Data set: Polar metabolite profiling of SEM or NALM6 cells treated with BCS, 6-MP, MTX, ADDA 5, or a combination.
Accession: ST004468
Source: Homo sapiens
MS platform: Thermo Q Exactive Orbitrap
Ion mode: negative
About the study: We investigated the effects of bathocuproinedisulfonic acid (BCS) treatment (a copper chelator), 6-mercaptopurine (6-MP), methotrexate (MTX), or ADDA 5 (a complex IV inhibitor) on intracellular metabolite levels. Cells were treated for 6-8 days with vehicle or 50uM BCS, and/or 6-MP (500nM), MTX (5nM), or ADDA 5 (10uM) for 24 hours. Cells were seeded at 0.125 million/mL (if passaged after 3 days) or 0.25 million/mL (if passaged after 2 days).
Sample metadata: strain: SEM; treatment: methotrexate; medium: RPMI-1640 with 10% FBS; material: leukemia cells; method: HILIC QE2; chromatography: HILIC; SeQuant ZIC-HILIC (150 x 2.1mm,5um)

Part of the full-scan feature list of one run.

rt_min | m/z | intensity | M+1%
6.83 | 277.943 | 2.2e6 | -
6.83 | 426.937 | 2.2e6 | 12
6.83 | 200.018 | 2.2e6 | -
6.83 | 143.000 | 2.1e6 | -
6.83 | 233.982 | 2.0e6 | 13
6.83 | 199.011 | 1.9e6 | -
6.83 | 198.015 | 1.9e6 | -
6.83 | 242.982 | 1.8e6 | -
6.83 | 245.981 | 1.8e6 | -
6.83 | 121.001 | 1.7e6 | -
6.83 | 131.038 | 1.7e6 | -
6.83 | 132.058 | 1.6e6 | -
6.83 | 227.005 | 1.6e6 | -
6.83 | 175.026 | 1.4e6 | -
6.83 | 409.043 | 1.3e6 | 13
6.83 | 321.985 | 1.2e6 | -
6.83 | 350.976 | 1.2e6 | -
6.83 | 168.985 | 1.2e6 | -
6.83 | 124.995 | 1.2e6 | -
6.83 | 216.979 | 1.1e6 | -
6.83 | 272.002 | 1.0e6 | -
6.83 | 244.974 | 9.8e5 | -
6.83 | 135.988 | 9.8e5 | -
6.83 | 321.001 | 9.7e5 | 14
6.83 | 120.058 | 9.3e5 | -
6.83 | 217.987 | 9.2e5 | -
6.83 | 230.982 | 9.1e5 | -
6.83 | 154.964 | 8.8e5 | -
6.83 | 119.026 | 8.8e5 | -
6.83 | 228.979 | 8.7e5 | -
6.83 | 380.986 | 8.7e5 | -
6.83 | 204.979 | 8.6e5 | -
6.83 | 172.024 | 8.3e5 | -
6.83 | 130.042 | 8.1e5 | -
6.83 | 175.011 | 7.9e5 | -
6.83 | 410.959 | 7.7e5 | -
6.83 | 133.053 | 7.6e5 | -
6.83 | 151.982 | 7.4e5 | -
6.83 | 171.069 | 7.4e5 | -
6.83 | 98.743 | 7.0e5 | -
6.83 | 162.003 | 7.0e5 | -
6.83 | 126.987 | 6.9e5 | -
6.83 | 394.752 | 6.8e5 | -
6.83 | 395.169 | 6.5e5 | -
6.83 | 278.983 | 6.2e5 | -
6.83 | 164.990 | 6.0e5 | -
6.83 | 301.011 | 5.9e5 | -
6.83 | 145.053 | 5.9e5 | -
6.83 | 154.982 | 5.7e5 | -
6.83 | 157.053 | 5.7e5 | -
6.83 | 165.998 | 5.6e5 | -
6.83 | 241.021 | 5.6e5 | -
6.83 | 261.948 | 5.5e5 | -
6.83 | 215.996 | 5.4e5 | -
6.83 | 185.970 | 5.3e5 | -
6.83 | 108.005 | 5.2e5 | -
6.83 | 416.947 | 5.2e5 | -
6.83 | 133.042 | 5.1e5 | -
6.83 | 118.043 | 5.1e5 | -
6.83 | 280.057 | 5.1e5 | -
6.83 | 398.955 | 5.0e5 | -
6.83 | 163.064 | 4.9e5 | -
6.83 | 199.023 | 4.9e5 | -
6.83 | 150.069 | 4.8e5 | -
6.83 | 214.988 | 4.5e5 | -
6.83 | 162.069 | 4.5e5 | -
6.83 | 256.974 | 4.5e5 | -
6.83 | 150.003 | 4.5e5 | -
6.83 | 144.058 | 4.4e5 | -
6.83 | 123.058 | 4.2e5 | -
6.83 | 148.995 | 3.9e5 | -
6.83 | 365.975 | 3.8e5 | -
6.83 | 261.966 | 3.8e5 | -
6.83 | 147.069 | 3.6e5 | -
6.83 | 135.946 | 3.6e5 | -
6.83 | 201.003 | 3.5e5 | -
6.83 | 161.037 | 3.5e5 | -
6.83 | 159.069 | 3.5e5 | -
6.83 | 177.998 | 3.4e5 | -
6.83 | 625.951 | 3.1e5 | -
6.83 | 288.034 | 3.1e5 | -
6.83 | 243.991 | 3.0e5 | -
6.83 | 151.053 | 2.9e5 | -
6.83 | 292.011 | 2.9e5 | -
6.83 | 330.046 | 2.8e5 | -
6.83 | 408.059 | 2.8e5 | -
6.83 | 116.027 | 2.7e5 | -
6.83 | 199.992 | 2.7e5 | -
6.83 | 292.965 | 2.6e5 | -
6.83 | 153.032 | 2.5e5 | -
6.83 | 242.176 | 2.4e5 | -
6.83 | 492.932 | 2.4e5 | -
6.83 | 183.014 | 2.3e5 | -
6.83 | 289.037 | 2.3e5 | -
6.83 | 338.958 | 2.2e5 | -
6.83 | 244.007 | 2.2e5 | -
6.83 | 167.990 | 2.2e5 | -
6.83 | 154.997 | 2.2e5 | -
6.83 | 151.995 | 2.1e5 | -
6.83 | 140.037 | 2.1e5 | -
6.83 | 154.995 | 2.0e5 | -
6.83 | 152.986 | 2.0e5 | -
6.83 | 179.047 | 1.9e5 | -
6.83 | 212.058 | 1.8e5 | -
6.83 | 181.027 | 1.8e5 | -
6.83 | 322.980 | 1.8e5 | -
6.83 | 293.176 | 1.7e5 | -
6.86 | 367.007 | 7.6e5 | -
6.86 | 255.233 | 4.9e5 | -
6.86 | 283.264 | 4.1e5 | -
6.86 | 594.980 | 2.3e5 | -
6.86 | 366.971 | 1.8e5 | -
6.86 | 372.958 | 1.7e5 | -
6.88 | 106.042 | 2.1e6 | -
6.88 | 226.997 | 6.3e5 | -
6.88 | 383.047 | 5.0e5 | -
6.88 | 107.037 | 3.8e5 | -
6.88 | 91.030 | 2.9e5 | -
6.88 | 228.994 | 1.9e5 | -
6.90 | 229.987 | 2.4e6 | 12
6.90 | 350.975 | 1.2e6 | 15
6.90 | 273.976 | 3.7e5 | -
6.90 | 233.016 | 1.7e5 | -
6.92 | 351.012 | 1.7e6 | 18
6.92 | 276.987 | 1.4e6 | -
6.92 | 246.023 | 1.2e6 | 17
6.92 | 537.009 | 1.2e6 | 16
6.92 | 586.993 | 1.0e6 | 26
6.92 | 390.037 | 9.1e5 | -
6.92 | 382.966 | 8.8e5 | 12
6.92 | 379.979 | 7.6e5 | -
6.92 | 316.040 | 5.1e5 | 22
6.92 | 261.010 | 4.2e5 | 13
6.92 | 553.004 | 4.0e5 | 22
6.92 | 323.062 | 3.7e5 | -
6.92 | 394.757 | 3.1e5 | -
6.92 | 593.979 | 3.1e5 | -
6.92 | 373.022 | 2.7e5 | -
6.92 | 335.043 | 2.6e5 | -
6.92 | 390.049 | 2.3e5 | -
6.92 | 458.903 | 2.1e5 | -
6.92 | 395.180 | 2.1e5 | -
6.92 | 286.919 | 2.1e5 | -
6.92 | 335.062 | 2.0e5 | -
6.92 | 362.042 | 1.8e5 | -
6.92 | 295.885 | 1.8e5 | -
6.97 | 555.021 | 1.6e6 | 24
6.97 | 537.010 | 7.3e5 | -
6.97 | 586.993 | 5.4e5 | 20
6.98 | 233.031 | 1.4e6 | -
6.98 | 272.002 | 7.2e5 | 19
6.98 | 380.986 | 5.1e5 | 22
6.98 | 350.976 | 4.9e5 | -
7.00 | 111.010 | 1.6e6 | -
7.00 | 145.016 | 1.1e6 | -
7.00 | 85.029 | 8.1e5 | -
7.00 | 89.024 | 7.2e5 | -
7.00 | 112.990 | 7.0e5 | -
7.00 | 190.037 | 7.0e5 | -
7.00 | 71.014 | 4.7e5 | -
7.00 | 105.020 | 4.7e5 | -
7.00 | 177.042 | 4.4e5 | -
7.00 | 110.026 | 3.9e5 | -
7.00 | 102.020 | 3.8e5 | -
7.00 | 83.014 | 3.8e5 | -
7.00 | 88.004 | 2.4e5 | -
7.00 | 130.016 | 2.4e5 | -
7.00 | 166.016 | 2.0e5 | -
7.03 | 391.033 | 2.7e6 | -
7.03 | 276.987 | 2.0e6 | 11
7.03 | 87.009 | 1.4e6 | -
7.03 | 246.023 | 1.4e6 | 13
7.03 | 187.023 | 1.1e6 | -
7.03 | 409.043 | 9.9e5 | 13
7.03 | 382.965 | 8.1e5 | -
7.03 | 390.037 | 7.3e5 | -
7.03 | 165.042 | 7.2e5 | -
7.03 | 255.233 | 6.0e5 | 21
7.03 | 212.076 | 5.8e5 | -
7.03 | 261.010 | 5.2e5 | -
7.03 | 209.031 | 5.0e5 | -
7.03 | 363.037 | 4.9e5 | -
7.03 | 812.923 | 4.5e5 | 32
7.03 | 283.264 | 4.1e5 | -
7.03 | 123.010 | 3.7e5 | -
7.03 | 122.026 | 3.2e5 | -
7.03 | 780.951 | 3.0e5 | -
7.03 | 200.998 | 3.0e5 | -
7.03 | 289.037 | 2.4e5 | -
7.03 | 390.049 | 2.3e5 | -
7.03 | 143.109 | 2.3e5 | -
7.03 | 408.046 | 2.3e5 | -
7.03 | 593.978 | 2.3e5 | -
7.03 | 126.021 | 2.2e5 | -
7.03 | 286.919 | 2.2e5 | -
7.03 | 373.022 | 2.1e5 | -
7.03 | 366.971 | 2.1e5 | -
7.03 | 229.977 | 2.1e5 | -
7.03 | 295.885 | 2.1e5 | -
7.03 | 384.975 | 2.0e5 | -
7.03 | 401.057 | 1.9e5 | -
7.03 | 398.957 | 1.9e5 | -
7.03 | 458.903 | 1.8e5 | -
7.03 | 123.903 | 1.8e5 | -
7.03 | 94.981 | 1.7e5 | -
7.05 | 110.992 | 2.0e6 | 6
7.05 | 198.015 | 6.0e5 | -
7.05 | 121.001 | 5.3e5 | -
7.05 | 116.073 | 5.3e5 | -
7.05 | 201.026 | 3.8e5 | -
7.05 | 154.964 | 3.0e5 | -
7.05 | 165.998 | 2.6e5 | -
7.05 | 151.982 | 2.6e5 | -
7.05 | 124.995 | 2.6e5 | -
7.05 | 123.016 | 2.2e5 | -
7.05 | 154.982 | 2.1e5 | -
7.05 | 164.990 | 2.1e5 | -
7.05 | 185.970 | 2.0e5 | -
7.08 | 273.976 | 1.6e6 | 14
7.08 | 274.000 | 1.5e6 | -
7.08 | 303.974 | 1.3e6 | 12
7.08 | 275.979 | 1.2e6 | -
7.08 | 426.937 | 9.0e5 | -
7.08 | 245.972 | 8.8e5 | -
7.08 | 232.974 | 8.6e5 | -
7.08 | 122.992 | 7.7e5 | -
7.08 | 175.026 | 7.2e5 | -
7.08 | 261.981 | 6.9e5 | -
7.08 | 205.987 | 6.2e5 | -
7.08 | 277.943 | 6.1e5 | -
7.08 | 200.018 | 6.0e5 | -
7.08 | 213.992 | 5.6e5 | -
7.08 | 233.982 | 5.1e5 | -
7.08 | 199.011 | 5.0e5 | -
7.08 | 242.982 | 4.9e5 | -
7.08 | 245.981 | 4.8e5 | -
7.08 | 168.985 | 4.6e5 | -
7.08 | 416.947 | 4.4e5 | -
7.08 | 321.001 | 4.4e5 | -
7.08 | 227.005 | 4.4e5 | -
7.08 | 131.038 | 4.1e5 | -
7.08 | 121.031 | 3.4e5 | -
7.08 | 134.037 | 3.4e5 | -
7.08 | 120.058 | 3.1e5 | -
7.08 | 122.037 | 2.9e5 | -
7.08 | 408.059 | 2.8e5 | 8
7.08 | 309.984 | 2.7e5 | -
7.08 | 133.053 | 2.5e5 | -
7.08 | 395.000 | 2.5e5 | -
7.08 | 130.089 | 2.5e5 | -
7.08 | 135.988 | 2.5e5 | -
7.08 | 119.027 | 2.4e5 | -
7.08 | 394.752 | 2.4e5 | -
7.08 | 121.042 | 2.3e5 | -
7.08 | 410.960 | 2.3e5 | -
7.08 | 321.985 | 2.2e5 | -
7.08 | 148.035 | 2.1e5 | -
7.08 | 135.058 | 2.0e5 | -
7.08 | 166.055 | 2.0e5 | -
7.08 | 625.951 | 2.0e5 | -
7.08 | 124.053 | 1.9e5 | -
7.08 | 118.006 | 1.8e5 | -
7.08 | 147.069 | 1.8e5 | -
7.08 | 244.974 | 1.7e5 | -
7.10 | 122.087 | 8.5e5 | -
7.10 | 226.997 | 4.8e5 | -
7.10 | 117.021 | 4.3e5 | -
7.10 | 383.047 | 4.2e5 | -
7.10 | 254.016 | 2.2e5 | -
7.10 | 228.994 | 1.8e5 | -
7.15 | 245.016 | 2.1e6 | -
7.15 | 269.039 | 1.2e6 | 16
7.15 | 276.987 | 6.3e5 | -
7.15 | 246.023 | 5.9e5 | -
7.15 | 286.919 | 1.8e5 | -
7.17 | 351.012 | 8.1e5 | -
7.17 | 260.993 | 5.3e5 | -
7.17 | 426.938 | 5.3e5 | 15
7.17 | 367.007 | 3.2e5 | 15
7.18 | 163.026 | 2.2e6 | -
7.18 | 355.052 | 1.5e6 | 16
7.18 | 233.031 | 1.2e6 | -
7.18 | 226.997 | 7.9e5 | -
7.18 | 116.073 | 6.9e5 | -
7.18 | 365.036 | 6.3e5 | 10
7.18 | 337.042 | 5.9e5 | 9
7.18 | 228.994 | 2.9e5 | -
7.20 | 246.024 | 4.3e5 | -
7.20 | 307.048 | 3.3e5 | -
7.20 | 261.042 | 2.6e5 | -
7.20 | 141.020 | 2.3e5 | -
7.23 | 138.987 | 2.6e6 | -
7.23 | 114.057 | 2.1e6 | -
7.23 | 101.025 | 1.5e6 | -
7.23 | 229.987 | 1.5e6 | 9
7.23 | 128.037 | 1.5e6 | 4
7.23 | 350.976 | 8.3e5 | 14
7.23 | 146.047 | 5.3e5 | -
7.23 | 122.993 | 4.5e5 | -
7.23 | 120.071 | 3.6e5 | -
7.23 | 275.980 | 2.9e5 | -
7.23 | 273.977 | 2.8e5 | -
7.23 | 245.972 | 2.3e5 | -
7.23 | 148.053 | 2.3e5 | -
7.23 | 134.037 | 2.3e5 | -
7.23 | 303.975 | 1.9e5 | -
7.23 | 334.047 | 1.8e5 | -
7.23 | 121.053 | 1.7e5 | -
7.25 | 247.027 | 1.5e6 | -
7.25 | 335.043 | 6.4e5 | -
7.25 | 119.036 | 5.9e5 | -
7.25 | 207.052 | 4.4e5 | -
7.25 | 291.053 | 4.0e5 | -
7.25 | 246.031 | 3.5e5 | -
7.25 | 203.021 | 2.5e5 | -
7.25 | 319.048 | 2.4e5 | -
7.25 | 373.022 | 2.1e5 | -
7.25 | 131.038 | 1.8e5 | -
7.27 | 363.038 | 2.5e6 | 12
7.27 | 335.062 | 2.5e6 | -
7.27 | 321.001 | 2.3e6 | -
7.27 | 323.062 | 1.6e6 | 13
7.27 | 382.965 | 1.2e6 | 11
7.27 | 275.041 | 6.2e5 | -
7.27 | 378.988 | 5.8e5 | 13
7.27 | 362.042 | 5.7e5 | -
7.27 | 493.064 | 5.7e5 | -
7.27 | 393.049 | 3.6e5 | -
7.27 | 291.036 | 3.2e5 | -
7.27 | 505.002 | 3.2e5 | 19
7.27 | 381.971 | 3.0e5 | -
7.27 | 288.976 | 2.7e5 | -
7.27 | 407.064 | 2.7e5 | -
7.27 | 465.070 | 2.6e5 | -
7.27 | 557.019 | 2.5e5 | -
7.27 | 322.997 | 2.3e5 | -
7.27 | 381.049 | 2.1e5 | -
7.27 | 556.024 | 2.1e5 | -
7.27 | 292.011 | 2.1e5 | -
7.27 | 423.998 | 1.7e5 | -
7.30 | 452.041 | 3.1e5 | -
7.30 | 571.016 | 2.8e5 | -
7.30 | 365.010 | 2.5e5 | -
7.30 | 439.046 | 2.1e5 | -
7.30 | 520.959 | 2.0e5 | -
7.30 | 159.012 | 2.6e6 | -
7.30 | 291.008 | 8.3e5 | -
7.30 | 203.038 | 5.3e5 | -
7.30 | 158.016 | 5.2e5 | -
7.30 | 333.047 | 5.1e5 | -
7.30 | 247.046 | 4.4e5 | -
7.30 | 336.066 | 3.6e5 | -
7.30 | 250.065 | 2.1e5 | 28
7.30 | 277.057 | 2.0e5 | -
7.30 | 235.046 | 2.0e5 | -
7.30 | 377.054 | 1.9e5 | -
7.30 | 263.041 | 1.7e5 | -
7.33 | 121.001 | 2.2e6 | -
7.33 | 165.998 | 1.4e6 | 7
7.33 | 142.016 | 4.3e5 | -
7.33 | 201.983 | 3.6e5 | -
7.35 | 304.068 | 2.0e6 | 11
7.35 | 124.000 | 1.8e6 | -
7.35 | 518.963 | 1.5e6 | 28
7.35 | 230.011 | 1.4e6 | 16
7.35 | 275.021 | 9.7e5 | 11
7.35 | 231.052 | 8.8e5 | 9
7.35 | 241.021 | 7.7e5 | -
7.35 | 276.988 | 7.6e5 | -
7.35 | 409.043 | 7.6e5 | -
7.35 | 260.993 | 6.9e5 | -
7.35 | 790.941 | 6.5e5 | -
7.35 | 172.026 | 6.2e5 | -
7.35 | 287.041 | 5.2e5 | 12
7.35 | 217.036 | 4.7e5 | -
7.35 | 140.000 | 4.5e5 | -
7.35 | 152.997 | 4.3e5 | -
7.35 | 256.047 | 4.3e5 | 11
7.35 | 273.062 | 4.2e5 | -
7.35 | 150.003 | 4.1e5 | -
7.35 | 165.068 | 3.5e5 | -
7.35 | 192.052 | 3.1e5 | -
7.35 | 123.058 | 3.0e5 | -
7.35 | 153.068 | 2.9e5 | -
7.35 | 245.030 | 2.9e5 | -
7.35 | 151.053 | 2.8e5 | -
7.35 | 289.057 | 2.7e5 | -
7.35 | 157.125 | 2.6e5 | -
7.35 | 199.026 | 2.2e5 | -
7.35 | 135.058 | 2.0e5 | -
7.35 | 187.026 | 2.0e5 | -
7.35 | 255.063 | 1.9e5 | -
7.35 | 280.069 | 1.8e5 | -
7.35 | 504.080 | 1.8e5 | -
7.35 | 353.073 | 1.7e5 | -
7.38 | 431.095 | 1.5e6 | 19
7.38 | 342.095 | 1.9e5 | -
7.40 | 361.023 | 6.5e5 | -
7.40 | 593.960 | 4.9e5 | -
7.40 | 302.052 | 1.8e5 | -
